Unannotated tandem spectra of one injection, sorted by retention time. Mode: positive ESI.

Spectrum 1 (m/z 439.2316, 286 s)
mz,intensity
102.0697,333
124.0837,375
133.0829,391
151.0403,248
155.1003,539
157.1019,222
162.1125,233
177.1110,560
188.0668,243
190.1219,380
193.1274,243
221.1397,592
243.1530,280
249.1602,264
353.1918,233
353.2217,280
354.2173,238
393.2180,238
425.7214,386
437.2439,344
437.2772,254
439.2344,999

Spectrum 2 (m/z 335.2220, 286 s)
mz,intensity
115.0054,107
133.0634,134
144.9614,165
166.0457,150
192.0420,140
204.1036,140
212.9776,235
244.9898,137
259.1278,101
267.0912,159
268.1166,128
268.2600,122
272.8821,144
273.1912,134
275.1618,116
304.1379,153
316.2683,131
317.1997,134
327.1403,147
332.0430,92
333.2050,199
335.2206,999

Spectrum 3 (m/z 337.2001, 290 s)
mz,intensity
78.1097,250
161.0554,408
164.0137,291
190.0647,133
195.0659,400
195.1242,383
223.1008,275
230.1257,400
245.0042,458
246.0575,408
263.2614,333
289.1342,341
295.1376,300
299.2993,358
302.1395,191
317.1686,308
319.2240,358
321.2112,300
335.1771,275
335.2187,999
337.1987,824

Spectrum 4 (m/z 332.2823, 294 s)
mz,intensity
113.0949,438
135.0197,103
212.9780,182
227.0746,231
227.2005,197
232.2133,138
255.1076,84
256.2628,108
260.3021,89
262.7545,143
271.2774,236
274.0213,162
279.1578,103
279.2291,261
280.2095,118
290.1636,197
298.2788,256
303.1779,93
316.2724,167
326.2129,256
330.2691,207
332.2797,999

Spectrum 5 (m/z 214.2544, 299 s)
mz,intensity
97.1033,409
97.9346,361
125.9909,514
170.9515,342
183.0924,390
186.1887,124
189.0508,457
195.1241,476
199.1167,504
212.2061,380
214.2528,999

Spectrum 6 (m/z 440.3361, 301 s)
mz,intensity
99.0426,202
107.0860,409
151.1139,224
158.0589,176
177.1129,167
227.1465,167
227.1675,194
278.1379,224
278.7158,198
306.1896,167
320.2914,167
321.2391,176
348.9910,172
350.1731,194
360.1717,189
376.3710,242
389.9500,176
425.1064,233
437.2677,242
438.1087,282
438.2314,326
440.3363,999

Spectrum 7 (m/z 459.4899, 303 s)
mz,intensity
83.9468,275
177.1129,295
212.2467,275
230.2496,999
231.2530,301
248.0060,314
253.0869,423
288.7213,359
331.2281,250
337.1800,295
340.2382,295
360.0622,256
365.9696,307
367.0630,333
369.2433,243
369.2739,256
378.2226,301
384.1907,250
421.1152,269
442.2631,378
449.8960,333
457.2450,250

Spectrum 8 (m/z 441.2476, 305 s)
mz,intensity
107.0862,93
109.0661,71
131.0855,66
136.0857,68
143.0894,79
161.1288,91
163.1077,76
189.1441,88
215.1416,79
234.1038,76
243.0266,74
289.1479,78
307.2615,76
321.2435,123
327.2710,76
331.1779,91
382.1501,71
384.1640,83
421.3119,74
431.0609,76
439.2274,112
441.2451,999

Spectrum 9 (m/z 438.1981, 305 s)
mz,intensity
109.0349,450
111.1145,382
112.9872,500
123.0708,470
128.0636,460
139.1087,480
225.1507,470
259.2344,382
279.1649,382
285.1283,382
295.1931,999
327.1270,392
357.2286,441
380.9916,382
399.0695,431
419.2566,382
421.9208,529
422.2642,431
425.2835,431
435.2729,392
436.2037,558
438.1927,803

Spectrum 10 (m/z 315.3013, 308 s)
mz,intensity
107.1190,369
109.1008,492
115.0333,384
139.0147,392
141.8920,392
151.1115,323
163.0008,353
164.9017,307
179.0143,369
189.1247,407
213.0419,415
220.0791,338
227.1946,353
235.2192,384
248.0279,407
254.2498,999
255.2411,338
258.0755,307
262.1516,377
280.2588,307
298.2715,976
313.2133,323

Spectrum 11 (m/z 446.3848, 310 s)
mz,intensity
91.0547,205
122.0176,169
171.0764,196
181.0704,237
201.1664,173
223.0829,178
255.1712,173
269.0271,233
320.1561,237
341.3314,192
375.0904,242
375.1675,173
384.1947,201
389.2745,173
406.2891,224
428.2965,233
434.2601,192
443.2531,178
443.3688,192
444.2744,237
444.3697,516
446.3832,999

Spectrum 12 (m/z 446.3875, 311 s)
mz,intensity
156.0762,779
238.0725,796
249.0445,609
250.1449,864
254.1512,898
274.1465,931
291.1612,660
307.2737,999
325.2576,745
327.2922,609
369.2473,678
370.1006,796
373.7196,694
377.2017,643
384.2143,678
384.9675,965
399.1525,728
401.2705,678
412.2839,779
443.1845,762
443.2557,694
444.3679,847

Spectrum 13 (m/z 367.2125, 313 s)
mz,intensity
129.0698,672
152.9642,826
185.1284,534
189.0426,758
205.1260,672
206.1248,999
227.0566,723
239.1576,637
260.9543,895
265.0498,654
268.2540,654
279.0515,620
305.0867,654
305.1598,723
324.1781,741
331.2391,637
332.2395,706
333.2850,568
349.6892,723
365.1361,879
365.1880,810
365.2771,637

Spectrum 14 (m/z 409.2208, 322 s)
mz,intensity
146.0996,218
163.1151,243
177.0573,213
180.0729,193
195.1130,223
199.1533,213
207.9947,284
227.1226,243
254.2343,249
255.7374,264
275.1590,208
275.2910,183
322.1818,208
349.2762,223
350.2365,177
356.8295,208
363.1502,233
369.2013,238
379.6793,228
407.1920,188
407.2430,588
409.2180,999

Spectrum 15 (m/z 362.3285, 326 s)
mz,intensity
108.0789,500
132.1058,440
169.1039,476
189.0426,464
204.0784,630
217.1601,464
222.2840,488
261.0733,512
263.9462,488
279.2676,405
283.1689,464
285.1884,416
296.1949,512
303.1988,464
323.1110,523
329.2175,547
343.2329,678
343.2628,595
344.3156,999
345.3183,643
360.3066,464
360.3455,523

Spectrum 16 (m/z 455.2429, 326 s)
mz,intensity
112.9871,105
118.9703,168
123.0795,124
146.9042,121
169.1194,124
175.1190,135
267.0722,105
291.1340,105
304.2253,132
311.1404,116
325.0423,118
329.1309,138
353.2410,154
394.4075,110
399.2201,107
414.2784,129
415.3565,107
447.7417,129
452.3203,132
453.2729,132
453.3333,239
455.2385,999

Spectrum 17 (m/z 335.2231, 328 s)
mz,intensity
113.0293,525
131.0147,322
149.0684,339
169.0858,322
183.1005,525
227.0566,449
269.0596,372
273.1753,339
276.7193,347
293.0757,356
299.2612,356
303.1294,406
304.9650,339
316.1414,381
316.1733,339
316.3113,398
333.0742,313
333.1396,372
333.1650,356
333.1983,406
333.2215,991
335.2203,999

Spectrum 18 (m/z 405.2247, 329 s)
mz,intensity
123.1104,202
124.0817,192
217.1572,197
227.0536,269
229.1455,211
243.1438,211
268.9357,197
311.1263,202
328.3443,211
331.3333,216
343.1297,197
344.9901,183
347.9164,202
361.2149,207
366.6971,240
373.1581,197
389.2824,187
394.1071,202
396.7467,245
400.0993,207
403.3581,207
405.2220,999

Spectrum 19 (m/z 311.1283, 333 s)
mz,intensity
94.1319,160
129.0540,132
140.9052,188
140.9950,188
142.9381,949
145.0288,188
145.1079,353
147.1406,281
151.1140,281
157.1021,204
197.1615,320
209.1530,177
242.0933,155
253.1819,221
265.1989,248
265.8312,155
266.1883,254
267.7034,188
268.2638,265
269.2621,171
282.2821,204
311.1276,999

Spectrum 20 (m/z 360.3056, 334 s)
mz,intensity
95.0842,523
106.0527,651
132.1047,709
133.1026,999
149.0587,639
153.0995,546
193.0144,442
195.0685,383
245.1342,511
251.0490,442
255.2299,721
256.1321,465
256.2372,535
295.1853,349
301.0610,442
311.0737,558
313.1057,383
313.2889,453
321.1503,442
342.1829,325
344.1958,616
344.3250,477

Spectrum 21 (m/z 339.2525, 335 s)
mz,intensity
105.0732,164
107.0469,125
145.0647,150
156.0959,139
159.1139,188
167.0270,178
209.1557,160
209.1903,167
264.2598,101
282.2652,153
295.2262,125
297.9028,160
299.1735,477
300.1706,160
303.2332,157
306.1164,104
310.7823,150
317.1967,153
335.9203,139
337.1075,999
337.1783,195
339.2523,237

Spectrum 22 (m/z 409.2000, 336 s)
mz,intensity
156.1208,199
157.9213,156
181.0863,156
181.9094,138
185.1067,221
203.1157,290
213.1551,199
237.0202,151
240.0970,190
261.0667,147
310.3439,147
319.2805,173
331.1773,164
348.1798,134
349.2761,277
363.9810,130
371.1692,134
373.2655,147
394.2531,177
407.1517,173
407.2441,177
409.1971,999

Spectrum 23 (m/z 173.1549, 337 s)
mz,intensity
109.1033,812
129.1104,219
130.0075,671
130.0319,343
146.0803,640
151.0161,640
153.0945,890
156.9524,297
161.0451,874
173.1517,999

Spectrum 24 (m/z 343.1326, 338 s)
mz,intensity
127.1170,150
155.1055,170
211.2129,160
220.8650,157
223.2047,140
271.0677,131
278.7357,160
282.2620,137
299.1717,150
300.1707,111
301.1668,127
301.2060,127
304.2287,153
305.0971,131
318.1793,114
320.1809,153
323.1183,118
324.2820,121
340.2125,134
341.1050,147
341.2858,147
343.1287,999

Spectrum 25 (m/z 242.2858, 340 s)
mz,intensity
94.0721,77
143.9453,85
144.0742,114
157.1023,89
183.0872,102
198.2334,82
199.1226,102
199.2124,112
202.8183,85
204.1924,114
223.1633,99
227.1498,104
242.2841,999

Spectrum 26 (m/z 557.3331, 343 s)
mz,intensity
99.0465,391
157.0972,375
159.1215,375
166.0896,425
177.1182,375
225.1474,441
227.1360,391
245.1400,458
265.1715,541
271.1922,433
297.2301,416
301.1819,425
315.2257,408
333.1978,508
402.0960,483
488.7406,483
492.1562,533
526.6329,441
529.2988,383
543.3041,483
555.5957,458
557.3274,999

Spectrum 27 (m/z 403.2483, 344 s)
mz,intensity
115.9615,233
127.1103,326
196.0593,346
201.0506,253
225.0788,293
261.2437,293
281.2505,853
282.2519,753
295.1853,246
316.1627,306
343.1301,293
344.6686,300
357.2319,266
373.1465,300
383.1227,260
385.2603,253
400.3423,999
401.0910,220
401.2321,460
401.2719,506
401.3480,879
403.2452,579

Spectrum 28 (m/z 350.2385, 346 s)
mz,intensity
109.1034,217
135.0845,410
140.0392,999
147.9916,449
153.1267,364
163.0592,294
268.2703,240
275.2052,380
291.2019,248
301.1024,302
304.9790,271
313.2467,209
320.2808,201
321.2895,302
332.9690,387
333.2160,410
348.3397,139
350.2387,496

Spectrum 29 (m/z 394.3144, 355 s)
mz,intensity
99.0485,317
115.0760,282
131.0921,212
134.0954,306
165.1087,247
187.0967,229
253.2155,294
265.2053,288
276.2700,976
277.2747,288
311.1298,235
331.3513,229
332.2866,259
333.2704,229
343.6864,264
345.0085,288
351.2054,382
352.1795,264
355.1513,500
369.1317,235
374.1890,217
394.3156,999

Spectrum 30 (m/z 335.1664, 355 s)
mz,intensity
123.0530,107
153.0232,152
175.1479,131
193.1471,165
195.1213,158
229.1906,45
243.0851,124
244.1443,124
253.2150,999
254.2236,148
269.9679,69
293.2089,96
315.1673,148
317.1188,158
319.2664,169
333.2020,110

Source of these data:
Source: Homo sapiens
Acquired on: maXis
Method: electrospray ionization (positive), C18 reverse phase, maXis Impact
Material: skin swab
Extract: ethanol-water (1:1)
Clinical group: healthy
Study: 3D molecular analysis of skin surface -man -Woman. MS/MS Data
